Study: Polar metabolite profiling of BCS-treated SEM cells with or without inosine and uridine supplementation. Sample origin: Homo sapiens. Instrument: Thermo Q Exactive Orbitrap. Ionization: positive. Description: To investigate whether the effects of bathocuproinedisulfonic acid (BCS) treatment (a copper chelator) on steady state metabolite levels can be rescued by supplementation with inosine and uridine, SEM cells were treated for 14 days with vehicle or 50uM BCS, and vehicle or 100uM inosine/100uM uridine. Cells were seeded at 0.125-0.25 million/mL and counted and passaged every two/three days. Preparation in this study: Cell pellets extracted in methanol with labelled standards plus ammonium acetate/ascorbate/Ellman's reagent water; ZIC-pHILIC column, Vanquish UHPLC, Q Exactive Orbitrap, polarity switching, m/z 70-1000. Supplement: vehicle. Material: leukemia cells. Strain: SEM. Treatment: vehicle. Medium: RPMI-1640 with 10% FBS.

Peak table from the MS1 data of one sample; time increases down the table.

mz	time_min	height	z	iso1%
612.555	3.13	1.2e5	-	-
449.968	3.15	7.8e5	-	-
377.144	3.15	1.7e5	-	-
393.065	3.15	1.5e5	-	-
371.315	3.15	1.4e5	-	-
842.951	3.17	3.8e5	-	-
217.070	3.17	2.7e5	-	-
111.493	3.17	2.5e5	-	-
620.436	3.17	2.3e5	-	-
446.220	3.17	2.1e5	-	-
197.128	3.17	1.7e5	-	-
355.111	3.17	1.6e5	-	-
354.120	3.19	6.1e5	-	-
202.180	3.19	4.2e5	-	-
184.097	3.19	2.2e5	-	-
159.113	3.19	1.6e5	-	-
90.547	3.19	1.2e5	-	-
752.515	3.19	1.1e5	-	-
230.248	3.19	9.5e4	-	-
146.117	3.21	1.9e5	-	-
245.095	3.22	2.4e5	-	-
246.114	3.22	1.8e5	-	-
222.122	3.22	1.7e5	-	-
72.050	3.22	1.7e5	-	-
353.324	3.22	1.4e5	-	-
215.139	3.22	1.3e5	-	-
446.037	3.22	1.2e5	-	-
202.107	3.24	4.9e5	-	-
629.385	3.24	1.8e5	-	-
517.305	3.24	1.3e5	-	-
302.050	3.24	1.3e5	-	-
203.102	3.26	3.3e5	-	-
403.119	3.26	1.7e5	-	-
446.019	3.28	3.7e5	-	-
258.170	3.28	1.3e5	-	-
527.661	3.28	1.2e5	-	-
191.139	3.28	1.1e5	-	-
450.973	3.30	1.3e5	-	-
445.036	3.30	1.0e5	-	-
152.071	3.32	4.5e5	-	-
198.087	3.32	3.5e5	-	-
98.071	3.32	2.7e5	-	-
297.134	3.32	1.3e5	-	-
203.062	3.32	1.2e5	-	-
155.107	3.32	9.4e4	-	-
482.404	3.34	1.9e5	-	-
90.108	3.34	1.6e5	-	-
830.540	3.34	1.2e5	-	-
145.097	3.34	1.2e5	-	-
71.939	3.36	3.7e5	-	-
214.090	3.36	2.0e5	-	-
702.537	3.36	1.4e5	-	-
730.572	3.36	1.3e5	-	-
782.973	3.36	1.1e5	-	-
310.310	3.36	9.9e4	-	-
446.234	3.38	2.6e5	-	-
171.076	3.38	1.4e5	-	-
251.046	3.38	1.2e5	-	-
142.086	3.38	1.1e5	-	-
113.071	3.40	8.5e5	-	-
140.082	3.40	4.1e5	-	-
213.087	3.40	3.3e5	-	-
171.084	3.40	3.0e5	-	-
425.287	3.40	2.8e5	-	-
137.082	3.40	2.7e5	-	-
138.066	3.40	2.4e5	-	-
211.117	3.40	2.2e5	-	-
213.098	3.40	2.0e5	-	-
172.141	3.40	1.9e5	-	-
90.547	3.40	1.9e5	-	-
231.097	3.40	1.7e5	-	-
150.055	3.40	1.6e5	-	-
261.130	3.40	1.5e5	-	-
443.273	3.40	1.4e5	-	-
512.985	3.40	1.4e5	-	-
340.348	3.40	1.1e5	-	-
213.123	3.40	1.0e5	-	-
841.947	3.42	8.4e5	-	-
843.944	3.42	2.6e5	-	-
281.139	3.42	1.8e5	-	-
95.060	3.42	1.3e5	-	-
230.247	3.42	1.2e5	-	-
87.510	3.42	9.9e4	-	-
174.076	3.44	2.6e5	-	-
518.316	3.44	1.4e5	-	-
188.092	3.44	1.2e5	-	-
368.425	3.44	1.2e5	-	-
368.315	3.44	9.4e4	-	-
294.154	3.45	1.4e5	-	-
186.076	3.47	4.5e5	-	-
413.788	3.47	1.9e5	-	-
252.034	3.47	1.1e5	-	-
90.218	3.47	9.7e4	-	-
218.138	3.49	6.4e5	-	-
131.034	3.49	6.2e5	-	-
235.007	3.49	5.9e5	-	-
491.983	3.49	5.9e5	1	26
168.065	3.49	4.1e5	-	-
90.108	3.49	2.1e5	-	-
681.481	3.49	1.4e5	-	-
234.011	3.49	1.3e5	-	-
350.985	3.49	1.2e5	-	-
314.146	3.49	1.2e5	-	-
419.111	3.49	1.0e5	-	-
614.482	3.49	9.3e4	-	-
71.939	3.51	3.7e5	-	-
844.434	3.51	2.5e5	-	-
90.547	3.51	1.5e5	-	-
328.109	3.51	1.3e5	-	-
87.734	3.51	7.9e4	-	-
284.331	3.53	3.4e5	-	-
171.076	3.53	1.3e5	-	-
367.004	3.53	1.3e5	-	-
164.055	3.53	1.3e5	-	-
450.973	3.53	1.2e5	-	-
665.463	3.53	1.2e5	-	-
732.586	3.53	9.1e4	-	-
155.081	3.53	8.2e4	-	-
380.167	3.55	3.8e5	-	-
127.086	3.55	3.5e5	-	-
163.111	3.55	1.1e5	-	-
332.330	3.57	2.7e5	-	-
570.457	3.57	1.4e5	-	-
126.055	3.57	1.3e5	-	-
294.115	3.57	1.2e5	-	-
868.508	3.57	1.1e5	-	-
354.248	3.57	8.2e4	-	-
816.643	3.57	8.1e4	-	-
230.066	3.59	3.8e5	-	-
241.154	3.59	3.2e5	-	-
413.960	3.59	2.0e5	-	-
845.437	3.59	1.7e5	-	-
271.092	3.59	1.6e5	-	-
621.439	3.59	1.3e5	-	-
447.346	3.59	1.1e5	-	-
276.143	3.59	8.5e4	-	-
229.154	3.61	1.5e5	-	-
164.143	3.61	1.3e5	-	-
414.236	3.63	3.2e5	-	-
156.065	3.63	1.8e5	-	-
87.623	3.63	1.4e5	-	-
512.415	3.63	1.1e5	-	-
353.324	3.63	9.6e4	-	-
722.506	3.63	9.4e4	-	-
213.160	3.63	8.8e4	-	-
267.083	3.63	7.3e4	-	-
255.043	3.65	4.5e5	-	-
304.299	3.65	2.9e5	-	-
869.942	3.65	1.6e5	-	-
791.623	3.65	1.3e5	-	-
138.055	3.65	1.1e5	-	-
123.100	3.65	1.0e5	-	-
362.156	3.65	9.9e4	-	-
370.278	3.65	8.1e4	-	-
413.943	3.66	1.4e5	-	-
202.216	3.66	1.0e5	-	-
90.218	3.66	9.2e4	-	-
176.092	3.66	7.5e4	-	-
414.028	3.68	4.6e5	-	-
155.045	3.68	1.8e5	-	-
310.310	3.68	1.3e5	-	-
261.130	3.68	1.1e5	-	-
186.095	3.68	1.0e5	-	-
72.044	3.68	8.5e4	-	-
90.108	3.70	2.7e5	-	-
337.031	3.70	2.1e5	-	-
446.225	3.70	1.6e5	-	-
184.006	3.70	1.4e5	-	-
125.090	3.70	1.2e5	-	-
228.232	3.70	1.1e5	-	-
336.023	3.70	1.1e5	-	-
141.066	3.70	1.1e5	-	-
254.108	3.70	1.0e5	-	-
172.116	3.70	9.4e4	-	-
192.138	3.70	8.7e4	-	-
172.060	3.72	3.6e5	-	-
178.159	3.72	1.8e5	-	-
792.588	3.72	7.2e4	-	-
125.071	3.74	1.5e5	-	-
368.264	3.74	8.2e4	-	-
150.112	3.76	5.8e5	-	-
281.099	3.76	1.8e5	-	-
776.555	3.76	7.2e4	-	-
71.939	3.78	2.8e5	-	-
604.057	3.78	1.8e5	-	-
594.030	3.78	1.4e5	-	-
403.119	3.78	1.4e5	-	-
90.546	3.78	1.2e5	-	-
128.107	3.78	1.1e5	-	-
216.196	3.78	1.1e5	-	-
754.569	3.78	1.0e5	-	-
506.256	3.78	9.3e4	-	-
282.278	3.78	9.2e4	-	-
144.065	3.78	9.2e4	-	-
577.413	3.78	9.0e4	-	-
398.976	3.78	7.8e4	-	-
162.076	3.80	5.4e5	-	-
158.117	3.80	3.2e5	-	-
475.012	3.80	8.1e4	-	-
83.060	3.82	6.1e5	-	-
150.128	3.82	1.7e5	-	-
137.059	3.82	1.5e5	-	-
445.720	3.82	1.3e5	-	-
152.107	3.82	1.0e5	-	-
354.248	3.82	8.9e4	-	-
414.230	3.84	4.7e5	-	-
413.951	3.84	2.0e5	-	-
362.156	3.84	1.3e5	-	-
414.067	3.84	1.3e5	-	-
222.122	3.84	1.2e5	-	-
199.116	3.84	9.7e4	-	-
730.572	3.84	8.7e4	-	-
86.060	3.84	8.6e4	-	-
152.047	3.84	7.4e4	-	-
270.060	3.86	3.8e5	1	23
111.081	3.86	2.9e5	-	-
118.065	3.86	2.9e5	-	-
741.979	3.86	1.4e5	-	-
186.222	3.86	1.2e5	-	-
190.086	3.86	9.5e4	-	-
267.084	3.86	9.4e4	-	-
217.140	3.86	9.2e4	-	-
210.133	3.86	9.1e4	-	-
90.217	3.88	1.2e5	-	-
178.118	3.88	9.9e4	-	-
291.060	3.88	8.9e4	-	-
413.919	3.88	8.5e4	-	-
103.054	3.89	1.7e5	-	-
184.006	3.89	1.4e5	-	-
697.451	3.89	1.1e5	-	-
808.018	3.89	1.1e5	-	-
297.134	3.89	1.0e5	-	-
370.331	3.89	9.3e4	-	-
167.093	3.89	8.7e4	-	-
163.133	3.89	8.0e4	-	-
400.304	3.89	6.9e4	-	-
131.049	3.91	1.7e5	-	-
158.090	3.91	1.5e5	-	-
156.065	3.91	1.2e5	-	-
800.614	3.91	1.1e5	1	78
284.294	3.91	9.5e4	-	-
200.184	3.91	9.3e4	-	-
533.387	3.91	9.3e4	-	-
572.085	3.93	2.0e5	-	-
562.058	3.93	1.8e5	-	-
171.103	3.93	1.1e5	-	-
368.264	3.93	1.0e5	-	-
112.039	3.95	1.3e5	-	-
763.991	3.95	1.2e5	-	-
355.064	3.95	1.1e5	-	-
377.233	3.95	9.7e4	-	-
769.589	3.95	9.7e4	-	-
413.776	3.97	4.7e5	-	-
328.109	3.97	9.2e4	-	-
305.268	3.97	8.3e4	-	-
90.108	3.99	2.7e5	-	-
414.059	3.99	1.6e5	-	-
470.068	3.99	1.2e5	-	-
322.294	3.99	9.7e4	-	-
124.087	4.01	7.4e5	-	-
130.050	4.01	2.6e5	-	-
206.102	4.01	1.2e5	-	-
693.407	4.01	1.1e5	-	-
621.439	4.01	1.0e5	-	-
140.082	4.01	9.9e4	-	-
277.199	4.01	7.4e4	-	-
174.107	4.03	1.2e5	-	-
421.258	4.03	1.1e5	-	-
413.911	4.03	1.1e5	-	-
175.144	4.05	3.9e5	-	-
381.169	4.05	1.4e5	-	-
280.162	4.05	1.1e5	-	-
791.560	4.05	1.1e5	-	-
704.521	4.07	6.3e4	-	-
126.055	4.07	5.4e4	-	-
782.974	4.09	9.4e4	-	-
163.112	4.09	8.9e4	-	-
282.279	4.09	7.3e4	-	-
414.050	4.11	2.9e5	-	-
206.066	4.11	1.5e5	-	-
433.329	4.11	1.1e5	-	-
74.060	4.11	1.1e5	-	-
537.192	4.11	9.9e4	-	-
180.175	4.11	9.6e4	-	-
445.729	4.11	9.3e4	-	-
87.623	4.11	8.4e4	-	-
168.065	4.11	8.2e4	-	-
241.170	4.11	8.0e4	-	-
216.196	4.11	8.0e4	-	-
336.311	4.11	6.0e4	-	-
413.789	4.12	2.5e5	-	-
205.071	4.12	1.7e5	-	-
716.556	4.12	7.5e4	-	-
124.039	4.12	7.0e4	-	-
584.858	4.14	1.3e5	-	-
461.208	4.14	8.8e4	-	-
562.343	4.14	8.0e4	2	108
129.108	4.14	7.9e4	-	-
255.043	4.16	4.3e5	-	-
413.944	4.16	1.8e5	-	-
84.508	4.16	1.6e5	-	-
202.180	4.16	1.3e5	-	-
314.146	4.16	1.3e5	-	-
73.076	4.16	8.2e4	-	-
101.071	4.16	7.5e4	-	-
290.240	4.16	7.3e4	-	-
84.620	4.16	7.2e4	-	-
256.227	4.16	6.0e4	-	-
380.337	4.18	1.1e5	-	-
241.027	4.18	1.0e5	-	-
276.143	4.18	8.3e4	-	-
395.993	4.18	7.8e4	-	-
362.973	4.18	7.6e4	-	-
167.081	4.18	7.2e4	-	-
414.092	4.20	1.7e5	-	-
606.871	4.20	1.2e5	-	-
72.044	4.20	8.2e4	-	-
414.059	4.22	2.6e5	-	-
141.138	4.22	2.6e5	-	-
570.457	4.22	1.2e5	-	-
577.413	4.22	1.1e5	-	-
795.608	4.22	9.8e4	-	-
614.482	4.22	9.3e4	-	-
201.160	4.22	8.2e4	-	-
368.315	4.22	7.2e4	-	-
780.588	4.22	6.5e4	-	-
230.248	4.24	8.4e5	1	20
144.982	4.24	3.8e5	-	-
111.055	4.24	1.0e5	-	-
112.039	4.24	9.4e4	-	-
120.065	4.26	7.3e5	-	-
413.960	4.26	4.6e5	-	-
201.087	4.26	2.6e5	-	-
168.011	4.26	2.0e5	-	-
560.046	4.26	1.5e5	-	-
809.897	4.26	1.3e5	-	-
628.882	4.26	1.1e5	-	-
752.514	4.26	1.0e5	-	-
719.965	4.26	8.4e4	-	-
367.268	4.26	8.0e4	-	-
254.211	4.26	7.5e4	-	-
138.091	4.26	6.1e4	-	-
414.234	4.28	5.6e5	-	-
71.939	4.28	1.9e5	-	-
414.067	4.28	1.5e5	-	-
90.218	4.28	1.3e5	-	-
270.315	4.28	1.2e5	-	-
132.061	4.28	7.6e4	-	-
351.009	4.28	6.3e4	-	-
284.294	4.28	5.8e4	-	-
213.123	4.30	1.0e5	-	-
219.097	4.30	8.4e4	-	-
218.102	4.30	7.4e4	-	-
163.148	4.30	7.3e4	-	-
350.156	4.30	5.5e4	-	-
103.999	4.30	4.7e4	-	-
414.042	4.34	5.7e5	-	-
396.979	4.34	4.1e5	-	-
205.126	4.34	2.7e5	-	-
217.070	4.34	1.8e5	-	-
707.540	4.34	8.2e4	-	-
545.035	4.34	8.0e4	-	-
283.038	4.34	7.3e4	-	-
404.309	4.34	6.8e4	-	-
235.081	4.35	8.3e4	-	-
813.974	4.37	7.5e5	-	-
144.102	4.37	1.8e5	-	-
407.000	4.37	1.0e5	-	-
254.107	4.37	9.7e4	-	-
151.096	4.37	9.3e4	-	-
763.490	4.37	8.6e4	-	-
128.107	4.37	7.3e4	-	-
90.330	4.37	5.4e4	-	-
417.997	4.39	5.0e5	-	-
103.500	4.39	3.9e5	-	-
413.772	4.39	3.6e5	-	-
544.033	4.39	3.5e5	-	-
681.482	4.39	1.4e5	-	-
90.547	4.39	1.3e5	-	-
354.248	4.39	9.8e4	-	-
256.263	4.39	9.5e4	-	-
228.232	4.39	8.9e4	-	-
86.060	4.39	5.3e4	-	-
155.081	4.41	1.1e5	-	-
189.087	4.41	7.2e4	-	-
142.086	4.41	6.9e4	-	-
209.092	4.41	6.8e4	-	-
115.075	4.41	5.8e4	-	-
134.109	4.41	4.8e4	-	-
738.948	4.43	1.1e5	-	-
115.086	4.43	7.9e4	-	-
148.063	4.43	7.5e4	-	-
745.591	4.43	6.4e4	-	-
379.971	4.45	4.8e5	-	-
89.995	4.45	3.8e5	-	-
414.058	4.45	2.2e5	-	-
368.264	4.45	9.1e4	-	-
142.063	4.45	8.6e4	-	-
327.077	4.45	7.2e4	-	-
370.331	4.45	7.2e4	-	-
